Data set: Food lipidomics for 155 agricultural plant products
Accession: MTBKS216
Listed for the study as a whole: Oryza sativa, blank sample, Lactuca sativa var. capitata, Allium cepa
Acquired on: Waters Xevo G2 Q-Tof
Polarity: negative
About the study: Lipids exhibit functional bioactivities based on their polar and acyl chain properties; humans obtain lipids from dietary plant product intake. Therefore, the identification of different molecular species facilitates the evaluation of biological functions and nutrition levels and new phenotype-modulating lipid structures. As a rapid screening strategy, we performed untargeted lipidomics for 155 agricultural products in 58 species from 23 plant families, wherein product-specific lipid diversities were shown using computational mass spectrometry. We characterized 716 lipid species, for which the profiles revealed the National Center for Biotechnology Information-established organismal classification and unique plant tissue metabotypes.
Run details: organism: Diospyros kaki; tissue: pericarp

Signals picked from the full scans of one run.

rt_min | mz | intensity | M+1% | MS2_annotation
1.42 | 600.281 | 5.5e2 | - |
1.44 | 176.843 | 1.2e3 | - |
1.46 | 696.382 | 7.7e2 | - |
1.46 | 943.703 | 7.2e2 | 72 |
1.46 | 632.188 | 5.9e2 | - |
1.46 | 617.267 | 5.5e2 | - |
1.47 | 471.349 | 2.1e4 | 32 | C30H47O4-
1.47 | 178.843 | 2.0e3 | - |
1.47 | 634.187 | 7.2e2 | - |
1.47 | 1105.742 | 6.5e2 | 93 |
1.47 | 517.354 | 5.9e2 | - |
1.48 | 633.382 | 1.5e4 | 40 | C39H53O7-
1.51 | 158.974 | 7.1e2 | - |
1.54 | 469.334 | 8.4e2 | 39 |
1.56 | 221.836 | 7.8e2 | - |
1.60 | 472.351 | 6.2e2 | - |
1.60 | 221.841 | 7.1e2 | - |
1.62 | 219.848 | 1.0e3 | - |
1.63 | 635.402 | 9.9e2 | - |
1.65 | 635.394 | 1.3e3 | 56 |
1.66 | 195.814 | 5.8e2 | - |
1.73 | 180.838 | 1.4e3 | - |
1.75 | 965.689 | 1.0e3 | 59 |
1.75 | 556.330 | 6.4e2 | - |
1.75 | 617.286 | 6.1e2 | - |
1.75 | 471.349 | 3.2e4 | 35 | C30H47O4-
1.75 | 943.704 | 3.5e3 | 71 |
1.75 | 517.354 | 1.2e3 | - |
1.75 | 539.333 | 5.4e2 | - |
1.77 | 474.360 | 5.9e2 | - |
1.78 | 176.843 | 1.2e3 | - |
1.80 | 485.284 | 1.0e4 | 33 |
1.86 | 219.845 | 8.8e2 | - |
1.93 | 471.350 | 9.2e3 | 36 |
1.93 | 633.383 | 1.7e3 | 51 |
1.94 | 634.199 | 6.1e2 | - |
1.94 | 632.187 | 5.4e2 | - |
1.95 | 158.977 | 7.7e2 | - |
1.95 | 176.846 | 8.0e2 | - |
1.97 | 255.820 | 8.2e2 | - |
1.98 | 197.808 | 6.4e2 | - |
2.01 | 197.804 | 7.7e2 | - |
2.01 | 221.843 | 5.2e2 | - |
2.01 | 219.848 | 8.6e2 | - |
2.03 | 255.824 | 5.5e2 | - |
2.10 | 176.844 | 9.4e2 | - |
2.11 | 617.388 | 3.3e4 | - | 3-O-E-p-coumaroyl alphitolic acid, C39H54O6 [M-H]-
2.11 | 680.378 | 1.2e3 | - |
2.11 | 780.236 | 1.0e3 | - |
2.11 | 1235.777 | 8.9e2 | 117 |
2.11 | 653.359 | 8.3e2 | 47 |
2.11 | 778.230 | 6.4e2 | - |
2.16 | 618.391 | 1.6e4 | 24 |
2.16 | 100.934 | 1.1e3 | - |
2.18 | 610.376 | 1.1e4 | 30 |
2.19 | 550.356 | 1.2e3 | - |
2.19 | 176.844 | 9.5e2 | - |
2.19 | 627.367 | 7.2e2 | - |
2.20 | 627.360 | 1.2e3 | - |
2.22 | 453.338 | 1.4e3 | 44 |
2.28 | 197.809 | 6.9e2 | - |
2.32 | 1037.593 | 7.7e2 | 45 |
2.33 | 180.842 | 1.1e3 | - |
2.33 | 540.333 | 9.3e2 | - |
2.34 | 555.279 | 1.9e3 | - |
2.34 | 1423.992 | 1.8e3 | - |
2.34 | 1003.614 | 5.2e2 | - |
2.37 | 455.355 | 1.9e5 | 35 |
2.37 | 911.716 | 3.8e4 | 63 |
2.37 | 501.360 | 7.2e3 | 36 |
2.37 | 933.698 | 6.5e3 | 69 |
2.37 | 1422.002 | 1.4e3 | 78 |
2.37 | 523.344 | 1.3e3 | - |
2.37 | 1426.004 | 1.1e3 | - |
2.37 | 950.680 | 5.5e2 | - |
2.39 | 176.843 | 1.4e3 | - |
2.39 | 994.642 | 1.4e3 | - |
2.39 | 556.285 | 1.2e3 | - |
2.42 | 616.198 | 1.3e3 | 53 |
2.43 | 158.975 | 1.0e3 | - |
2.45 | 618.197 | 1.3e3 | 41 |
2.49 | 180.838 | 5.8e2 | - |
2.49 | 195.814 | 5.3e2 | - |
2.50 | 178.845 | 1.0e3 | - |
2.51 | 197.808 | 6.0e2 | - |
2.53 | 219.846 | 1.1e3 | - |
2.54 | 320.713 | 5.5e2 | - |
2.54 | 221.845 | 8.9e2 | - |
2.57 | 197.808 | 6.9e2 | - |
2.58 | 601.400 | 7.2e2 | - |
2.60 | 617.389 | 2.2e3 | - |
2.60 | 180.845 | 5.3e2 | - |
2.61 | 618.399 | 8.1e2 | - |
2.63 | 453.340 | 2.5e3 | - |
2.64 | 195.813 | 7.2e2 | - |
2.64 | 454.351 | 8.9e2 | - |
2.65 | 320.716 | 5.6e2 | - |
2.66 | 221.844 | 7.6e2 | - |
2.67 | 197.812 | 6.2e2 | - |
2.67 | 109.043 | 5.6e2 | - |
2.72 | 142.886 | 9.4e2 | - |
2.73 | 219.846 | 1.5e3 | - |
2.74 | 221.844 | 6.9e2 | - |
2.75 | 200.858 | 7.0e2 | - |
2.75 | 219.848 | 9.6e2 | - |
2.76 | 221.846 | 8.1e2 | - |
2.76 | 144.925 | 7.3e2 | - |
2.77 | 109.041 | 5.6e2 | - |
2.78 | 180.842 | 7.3e2 | - |
2.79 | 255.826 | 5.8e2 | - |
2.86 | 762.238 | 5.6e2 | - |
2.89 | 601.393 | 1.1e4 | 58 |
2.94 | 176.846 | 7.2e2 | - |
2.95 | 158.977 | 9.4e2 | - |
2.96 | 219.847 | 7.6e2 | - |
2.98 | 221.844 | 5.8e2 | - |
2.99 | 219.845 | 6.5e2 | - |
3.02 | 195.813 | 5.2e2 | - |
3.02 | 221.844 | 5.5e2 | - |
3.04 | 176.844 | 1.0e3 | - |
3.05 | 195.806 | 6.4e2 | - |
3.07 | 197.809 | 7.8e2 | - |
3.11 | 109.041 | 7.3e2 | - |
3.11 | 320.717 | 7.8e2 | - |
3.15 | 142.883 | 6.8e2 | - |
3.15 | 734.478 | 1.0e3 | - |
3.18 | 1282.775 | 7.6e2 | - |
3.21 | 178.843 | 1.7e3 | - |
3.22 | 837.483 | 1.5e3 | 77 |
3.22 | 710.481 | 7.8e2 | 46 |
3.23 | 197.809 | 6.7e2 | - |
3.27 | 197.812 | 6.0e2 | - |
3.29 | 609.394 | 1.0e3 | - |
3.30 | 619.425 | 4.6e3 | 35 |
3.30 | 221.836 | 5.7e2 | - |
3.30 | 611.394 | 5.5e2 | - |
3.31 | 813.484 | 1.0e3 | - |
3.31 | 737.493 | 5.7e2 | - |
3.32 | 736.501 | 1.1e3 | - |
3.32 | 180.840 | 7.8e2 | - |
3.33 | 829.485 | 7.0e2 | - |
3.33 | 176.845 | 1.0e3 | - |
3.36 | 197.809 | 7.2e2 | - |
3.36 | 158.976 | 1.1e3 | - |
3.38 | 839.498 | 1.0e3 | - |
3.40 | 621.440 | 2.2e4 | 44 |
3.40 | 611.411 | 4.5e3 | 40 |
3.42 | 638.429 | 7.1e2 | - |
3.45 | 176.844 | 8.2e2 | - |
3.45 | 100.934 | 1.7e3 | - |
3.45 | 623.438 | 5.8e2 | - |
3.47 | 197.808 | 5.6e2 | - |
3.48 | 219.846 | 8.8e2 | - |
3.49 | 738.513 | 1.3e3 | 44 |
3.49 | 705.452 | 8.7e2 | - |
3.49 | 219.851 | 5.4e2 | - |
3.50 | 195.813 | 6.0e2 | - |
3.51 | 815.502 | 1.9e4 | 47 |
3.51 | 998.568 | 1.1e3 | 33 |
3.51 | 1095.555 | 5.8e2 | - |
3.53 | 981.583 | 6.3e3 | 54 |
3.53 | 936.582 | 6.4e2 | - |
3.55 | 831.507 | 3.0e4 | 47 | PI 34:3, C43H77O13P [M-H]-
3.55 | 931.435 | 1.0e3 | - |
3.55 | 929.471 | 8.4e2 | 39 |
3.56 | 841.517 | 1.4e4 | 51 |
3.58 | 844.523 | 7.3e2 | - |
3.60 | 791.501 | 8.9e3 | - |
3.60 | 857.521 | 8.1e3 | 45 | PI 36:4, C45H79O13P [M-H]-
3.61 | 793.504 | 1.4e3 | - |
3.62 | 807.506 | 4.5e3 | 46 |
3.62 | 957.578 | 2.9e3 | 54 |
3.62 | 822.533 | 2.4e3 | 61 |
3.63 | 734.480 | 8.4e3 | 49 | PE 36:6, C41H70NO8P [M-H]-
3.63 | 834.400 | 5.5e2 | - |
3.64 | 743.496 | 1.4e3 | - |
3.64 | 805.519 | 6.6e2 | - |
3.65 | 817.518 | 5.8e3 | 47 |
3.65 | 743.485 | 1.7e3 | - |
3.67 | 766.530 | 2.2e3 | 54 |
3.67 | 776.556 | 4.0e3 | 49 |
3.67 | 730.551 | 3.0e3 | 58 |
3.67 | 890.542 | 2.2e3 | 47 |
3.67 | 793.545 | 2.8e3 | 58 |
3.67 | 777.552 | 1.7e3 | - |
3.67 | 829.521 | 1.6e3 | 37 |
3.67 | 693.470 | 5.3e2 | - |
3.68 | 769.522 | 6.4e2 | - |
3.69 | 845.521 | 2.0e3 | - |
3.69 | 767.536 | 1.0e3 | - |
3.69 | 176.843 | 8.6e2 | - |
3.69 | 707.472 | 8.3e2 | - |
3.69 | 828.522 | 7.0e2 | - |
3.69 | 846.535 | 1.2e3 | - |
3.69 | 180.839 | 9.3e2 | - |
3.70 | 798.534 | 1.8e3 | - |
3.70 | 983.607 | 9.1e2 | - |
3.70 | 931.500 | 5.3e2 | - |
3.71 | 833.524 | 9.8e3 | 49 | C43H79O13P [M-H]-
3.71 | 983.592 | 1.1e3 | 60 |
3.72 | 710.481 | 3.3e3 | - |
3.74 | 719.491 | 2.0e3 | 46 |
3.74 | 843.544 | 1.0e3 | - |
3.75 | 799.535 | 9.2e2 | - |
3.75 | 446.377 | 5.5e2 | - |
3.76 | 859.540 | 2.8e3 | 49 |
3.77 | 749.514 | 7.2e2 | - |
3.77 | 872.514 | 1.0e3 | 59 |
3.77 | 750.524 | 7.6e2 | 63 |
3.77 | 774.534 | 5.3e2 | - |
3.78 | 819.530 | 2.9e4 | 51 |
3.78 | 836.521 | 4.5e3 | 59 |
3.78 | 809.503 | 3.9e3 | 53 |
3.78 | 758.546 | 3.9e3 | 40 |
3.78 | 712.539 | 2.5e3 | 40 |
3.78 | 933.506 | 2.3e3 | 38 |
3.78 | 775.532 | 1.8e3 | 65 |
3.78 | 158.976 | 1.2e3 | - |
3.78 | 773.521 | 1.1e3 | - |
3.78 | 871.488 | 5.5e2 | - |
3.79 | 745.506 | 1.2e3 | 47 |
3.79 | 858.552 | 1.1e3 | - |
3.79 | 749.526 | 7.4e2 | - |
3.80 | 934.524 | 7.3e2 | - |
3.80 | 793.524 | 5.2e2 | - |
3.81 | 843.530 | 1.9e3 | 59 |
3.82 | 736.495 | 8.6e3 | 35 | PE 36:5, C41H72NO8P [M-H]-
3.82 | 824.547 | 2.2e3 | - |
3.84 | 683.471 | 3.3e3 | 40 |
3.86 | 976.592 | 3.0e3 | - |
3.86 | 949.578 | 2.3e3 | - |
3.86 | 825.551 | 1.1e3 | 36 |
3.86 | 1073.582 | 9.6e2 | 97 |
3.86 | 959.601 | 1.4e4 | 62 |
3.86 | 913.596 | 2.0e3 | 77 |
3.87 | 959.598 | 1.3e4 | 65 |
3.88 | 795.529 | 5.7e3 | 43 |
3.88 | 709.486 | 2.8e3 | 46 |
3.88 | 752.532 | 9.5e2 | - |
3.90 | 835.539 | 6.8e3 | 50 | C43H81O13P [M-H]-
3.90 | 760.563 | 6.0e3 | - |
3.90 | 777.553 | 3.8e3 | 44 |
3.90 | 714.555 | 3.5e3 | 32 |
3.90 | 750.539 | 2.6e3 | - |
3.90 | 874.539 | 1.9e3 | 65 |
3.90 | 812.520 | 1.3e3 | - |
3.90 | 762.567 | 8.3e2 | - |
3.90 | 813.514 | 5.6e2 | - |
3.91 | 939.610 | 3.3e3 | 41 |
3.91 | 977.587 | 1.4e3 | - |
3.91 | 1099.602 | 1.4e3 | 83 |
3.91 | 659.473 | 9.5e2 | - |
3.91 | 1037.580 | 8.0e2 | - |
3.91 | 1024.638 | 5.4e2 | - |
3.92 | 985.616 | 2.2e4 | 62 |
3.92 | 1002.606 | 3.0e3 | 58 |
3.92 | 999.637 | 8.3e2 | 58 |
3.94 | 845.557 | 1.9e3 | 80 |
3.95 | 861.554 | 2.9e3 | 46 |
3.97 | 935.600 | 5.1e3 | 49 |
3.97 | 721.506 | 1.5e3 | - |
3.97 | 722.519 | 6.0e2 | - |
3.98 | 821.544 | 2.0e3 | 48 |
3.98 | 889.592 | 6.6e2 | - |
3.99 | 712.495 | 2.1e4 | 42 | PE 34:3, C39H72NO8P [M-H]-
3.99 | 800.548 | 1.1e4 | 46 | PC 34:3, C42H78NO8P [M+HCOO]-
3.99 | 1427.000 | 7.4e2 | - |
3.99 | 1468.041 | 7.3e2 | - |
4.01 | 915.611 | 9.0e2 | 53 |
4.01 | 1494.063 | 6.3e2 | 81 |
4.01 | 686.481 | 6.1e2 | - |
4.01 | 824.538 | 6.0e2 | - |
4.02 | 961.615 | 7.8e3 | 51 |
4.02 | 747.526 | 2.6e3 | 42 |
4.02 | 685.486 | 1.3e3 | - |
4.02 | 978.608 | 1.1e3 | 53 |
4.02 | 953.586 | 5.5e2 | - |
4.05 | 738.512 | 1.7e4 | 45 | PE 36:4, C41H74NO8P [M-H]-
4.05 | 826.564 | 9.2e3 | 45 |
4.05 | 978.593 | 8.4e2 | - |
4.07 | 951.593 | 7.6e2 | - |
4.08 | 766.538 | 8.9e2 | - |
4.08 | 711.506 | 6.7e2 | - |
4.11 | 688.495 | 8.7e3 | 43 |
4.11 | 776.548 | 4.7e3 | 49 |
4.13 | 987.632 | 1.9e3 | 59 |
4.16 | 802.564 | 6.6e3 | 51 | PC 34:2, C42H80NO8P [M+HCOO]-
4.16 | 716.525 | 8.6e2 | - |
4.17 | 793.545 | 5.3e2 | - |
4.18 | 797.544 | 2.0e3 | 69 |
4.19 | 714.513 | 8.5e3 | 45 | PE 34:2, C39H74NO8P [M-H]-
4.21 | 158.974 | 1.2e3 | - |
4.22 | 823.561 | 3.1e4 | 50 |
4.22 | 840.552 | 5.9e3 | 43 |
4.22 | 813.534 | 3.8e3 | - |
4.22 | 1493.065 | 1.1e3 | 64 |
4.22 | 862.580 | 9.8e2 | - |
4.22 | 867.555 | 5.3e2 | - |
4.23 | 815.537 | 2.9e3 | 35 |
4.23 | 937.546 | 1.9e3 | - |
4.23 | 863.571 | 8.0e2 | 43 |
4.23 | 837.576 | 6.4e2 | - |
4.24 | 987.640 | 8.2e2 | - |
4.24 | 1520.105 | 8.0e2 | - |
4.24 | 875.524 | 6.7e2 | - |
4.25 | 687.501 | 7.1e2 | - |
4.25 | 804.570 | 5.6e2 | - |
4.27 | 740.527 | 7.3e3 | 48 | C41H76NO8P [M-H]-
4.29 | 829.590 | 1.7e3 | 30 |
4.30 | 917.627 | 7.8e2 | - |
4.31 | 963.629 | 4.9e3 | 53 |
4.31 | 828.580 | 3.5e3 | - |
4.31 | 812.555 | 1.1e3 | - |
4.31 | 954.605 | 9.8e2 | 89 |
4.31 | 713.512 | 9.9e2 | - |
4.31 | 823.576 | 7.2e2 | - |
4.31 | 320.712 | 5.8e2 | - |
4.33 | 980.622 | 2.2e3 | 58 |
4.33 | 180.841 | 9.2e2 | - |
4.33 | 178.842 | 1.8e3 | - |
4.33 | 791.536 | 1.4e3 | 47 |
4.34 | 816.553 | 4.2e3 | 42 |
4.34 | 789.534 | 2.8e3 | - |
4.35 | 799.561 | 6.7e3 | 58 |
4.35 | 979.614 | 1.6e3 | - |
4.35 | 943.642 | 7.7e2 | 51 |
4.35 | 838.577 | 6.6e2 | 40 |
4.35 | 753.550 | 5.8e2 | - |
4.36 | 989.646 | 5.9e3 | 53 |
4.36 | 827.580 | 7.2e2 | - |
4.36 | 109.041 | 6.2e2 | - |
4.37 | 1028.680 | 5.4e2 | - |
4.37 | 1006.637 | 1.6e3 | 68 |
4.37 | 176.847 | 6.8e2 | - |
4.38 | 158.977 | 1.1e3 | - |
4.38 | 786.622 | 5.6e2 | - |
4.40 | 669.454 | 6.0e2 | - |
4.41 | 728.523 | 7.0e2 | - |
4.42 | 695.465 | 8.2e2 | - |
4.43 | 100.933 | 1.6e3 | - |
4.45 | 411.383 | 5.7e2 | - |
4.46 | 716.525 | 7.0e3 | 53 | PE 34:1, C39H76NO8P [M-H]-
4.46 | 825.568 | 2.2e3 | - |
4.47 | 825.579 | 1.3e3 | - |
4.48 | 827.576 | 5.3e2 | - |
4.50 | 180.839 | 6.7e2 | - |
4.51 | 804.578 | 4.4e3 | - |
4.51 | 826.573 | 1.7e3 | - |
4.51 | 806.581 | 7.2e2 | 20 |
4.51 | 742.540 | 7.7e3 | 43 |
4.53 | 827.565 | 1.1e3 | - |
4.53 | 158.972 | 1.1e3 | - |
4.53 | 784.555 | 5.7e2 | - |
4.55 | 944.563 | 5.4e2 | - |
4.55 | 830.593 | 4.9e3 | - |
4.56 | 180.842 | 7.7e2 | - |
4.56 | 744.550 | 6.7e2 | - |
4.57 | 831.596 | 3.1e3 | 27 |
4.57 | 826.561 | 1.3e3 | - |
4.58 | 109.040 | 7.3e2 | - |
4.58 | 847.580 | 8.0e2 | - |
4.59 | 670.455 | 5.9e2 | - |
4.59 | 802.560 | 8.1e2 | - |
4.59 | 820.552 | 7.4e2 | - |
4.60 | 846.640 | 9.0e2 | - |
4.60 | 821.566 | 6.8e2 | - |
4.60 | 863.624 | 5.6e2 | - |
4.61 | 820.568 | 7.5e2 | - |
4.61 | 846.631 | 9.4e2 | - |
4.63 | 1015.655 | 6.2e2 | - |
4.64 | 669.446 | 1.1e3 | - |
4.64 | 180.839 | 6.7e2 | - |
4.64 | 851.579 | 5.6e2 | - |
4.68 | 158.975 | 1.3e3 | - |
4.69 | 581.527 | 2.4e3 | 50 |
4.69 | 598.517 | 1.1e3 | - |
4.69 | 367.361 | 1.2e3 | - |
4.69 | 571.493 | 5.8e2 | - |
4.71 | 176.843 | 1.2e3 | - |
4.71 | 817.558 | 8.8e2 | - |
4.71 | 669.453 | 7.6e2 | - |
4.71 | 696.466 | 8.0e2 | - |
4.71 | 587.437 | 6.9e2 | - |
4.71 | 991.653 | 6.6e2 | - |
4.72 | 804.580 | 8.1e2 | - |
4.72 | 842.590 | 7.4e2 | - |
4.73 | 827.590 | 2.6e3 | 56 |
4.73 | 587.432 | 9.2e2 | - |
4.73 | 844.596 | 7.5e2 | - |
4.74 | 804.589 | 5.2e2 | - |
4.75 | 320.718 | 5.4e2 | - |
4.76 | 829.594 | 6.1e2 | - |
4.77 | 840.576 | 2.6e3 | - |
4.78 | 830.590 | 1.2e3 | - |
4.80 | 180.839 | 7.4e2 | - |
4.80 | 109.039 | 6.1e2 | - |
4.80 | 768.560 | 1.3e3 | 64 |
4.80 | 852.621 | 1.6e3 | 65 |
4.81 | 850.621 | 4.0e3 | - |
4.82 | 860.650 | 7.5e3 | 48 | C47H90NO12-
